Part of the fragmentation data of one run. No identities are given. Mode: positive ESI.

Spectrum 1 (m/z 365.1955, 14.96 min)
161.1002 = 0.03 | 167.9823 = 0.04 | 179.0873 = 0.08 | 180.2109 = 0.07 | 269.0511 = 0.03 | 287.0806 = 0.03 | 301.1862 = 0.04 | 305.1180 = 0.08 | 311.1605 = 0.04 | 319.0704 = 0.16 | 320.1407 = 0.07 | 328.2551 = 0.03 | 328.9908 = 0.21 | 337.1682 = 0.03 | 346.1512 = 0.07 | 347.1461 = 1.00 | 348.0397 = 0.11

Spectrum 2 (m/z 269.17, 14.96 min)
179.0341 = 0.03 | 199.1350 = 0.04 | 201.1760 = 0.03 | 207.1568 = 0.05 | 209.1272 = 0.06 | 211.0287 = 0.03 | 223.0476 = 0.11 | 225.1926 = 0.04 | 227.1565 = 0.12 | 233.0685 = 0.13 | 241.1761 = 0.09 | 251.0887 = 1.00 | 252.0651 = 0.04

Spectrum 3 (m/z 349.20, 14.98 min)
259.1620 = 0.04 | 271.0120 = 0.04 | 285.0914 = 0.09 | 289.2223 = 0.06 | 295.1758 = 0.04 | 303.1630 = 0.16 | 304.1566 = 0.04 | 305.1396 = 0.04 | 313.0683 = 0.24 | 317.1970 = 0.03 | 331.1313 = 1.00 | 332.0017 = 0.07

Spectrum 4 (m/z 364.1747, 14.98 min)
133.0145 = 0.17 | 161.0760 = 0.23 | 168.0214 = 0.36 | 179.0126 = 1.00 | 185.9337 = 0.19 | 197.1662 = 0.06 | 230.1772 = 0.04 | 301.1347 = 0.05 | 317.2449 = 0.08 | 318.1807 = 0.10 | 319.0892 = 0.12 | 327.2791 = 0.06 | 328.1805 = 0.12 | 329.0039 = 0.05 | 336.3379 = 0.06 | 345.1573 = 0.29 | 346.0686 = 0.62 | 347.0850 = 0.34

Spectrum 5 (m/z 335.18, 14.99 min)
207.1054 = 0.04 | 259.1684 = 0.03 | 261.2290 = 0.04 | 271.1332 = 0.10 | 273.1671 = 0.05 | 275.1601 = 0.06 | 277.1657 = 0.03 | 281.2142 = 0.07 | 289.1257 = 0.14 | 291.0094 = 0.05 | 293.1440 = 0.04 | 299.1202 = 0.18 | 307.1383 = 0.05 | 317.1100 = 1.00 | 318.1093 = 0.04

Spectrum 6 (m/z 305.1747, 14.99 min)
205.1505 = 0.03 | 207.1290 = 0.04 | 227.0273 = 0.04 | 231.0680 = 0.05 | 241.0210 = 0.06 | 245.1092 = 0.08 | 247.1481 = 0.04 | 249.0052 = 0.04 | 259.0921 = 0.22 | 260.0210 = 0.04 | 261.1601 = 0.06 | 263.1463 = 0.04 | 269.0814 = 0.17 | 273.1425 = 0.03 | 277.2157 = 0.07 | 286.1328 = 0.03 | 287.0965 = 1.00 | 287.9215 = 0.09

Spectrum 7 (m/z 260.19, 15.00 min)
156.1703 = 0.18 | 160.1609 = 0.06 | 186.1161 = 0.04 | 200.0872 = 0.18 | 214.0691 = 0.16 | 215.1958 = 0.23 | 216.1369 = 0.08 | 218.2144 = 0.17 | 218.9170 = 0.06 | 228.2198 = 0.05 | 229.2840 = 0.04 | 231.2086 = 0.05 | 232.1627 = 0.13 | 233.0277 = 0.05 | 241.1956 = 0.06 | 242.0287 = 1.00 | 243.0826 = 0.32 | 245.1510 = 0.06

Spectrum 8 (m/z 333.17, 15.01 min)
205.1524 = 0.05 | 253.2166 = 0.04 | 255.0873 = 0.05 | 269.0956 = 0.08 | 271.1287 = 0.04 | 272.9917 = 0.09 | 287.0477 = 0.17 | 288.1490 = 0.03 | 289.2585 = 0.04 | 297.0187 = 0.13 | 301.0946 = 0.03 | 305.1625 = 0.06 | 315.1164 = 1.00 | 316.0061 = 0.05

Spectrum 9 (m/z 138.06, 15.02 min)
95.9332 = 1.00 | 96.9262 = 0.41 | 110.0325 = 0.34 | 119.9114 = 0.18 | 125.8749 = 0.03

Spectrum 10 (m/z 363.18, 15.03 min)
235.0473 = 0.05 | 273.1943 = 0.03 | 285.1265 = 0.03 | 289.0426 = 0.04 | 299.1941 = 0.06 | 301.2817 = 0.04 | 303.3025 = 0.06 | 309.2178 = 0.05 | 317.1431 = 0.15 | 318.1744 = 0.05 | 319.1602 = 0.05 | 327.1243 = 0.23 | 331.1653 = 0.04 | 335.1130 = 0.06 | 344.2271 = 0.09 | 345.0332 = 1.00 | 346.1580 = 0.08

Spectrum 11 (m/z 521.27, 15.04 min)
305.1638 = 0.03 | 388.9786 = 0.03 | 393.2693 = 0.05 | 405.2976 = 0.04 | 421.2701 = 0.07 | 425.1634 = 0.04 | 455.2348 = 0.03 | 456.8672 = 0.03 | 458.1931 = 0.06 | 459.2711 = 0.05 | 467.0579 = 0.06 | 475.1134 = 0.12 | 477.2733 = 0.09 | 485.1869 = 0.24 | 503.0863 = 1.00 | 504.1748 = 0.18

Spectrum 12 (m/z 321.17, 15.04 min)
232.9480 = 0.03 | 235.2472 = 0.03 | 241.1248 = 0.04 | 247.1306 = 0.03 | 257.0762 = 0.05 | 259.0300 = 0.03 | 261.0993 = 0.05 | 264.9964 = 0.03 | 275.0307 = 0.16 | 276.9720 = 0.05 | 279.2243 = 0.05 | 285.0526 = 0.16 | 289.1050 = 0.05 | 293.0605 = 0.05 | 303.1237 = 1.00 | 304.1195 = 0.04

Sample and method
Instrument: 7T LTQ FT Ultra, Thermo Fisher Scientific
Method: reverse phase LC, positive ESI, FT-ICR
Run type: pooled QC
Title: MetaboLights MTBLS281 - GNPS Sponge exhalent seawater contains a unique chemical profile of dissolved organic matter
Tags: Coral reef sea water
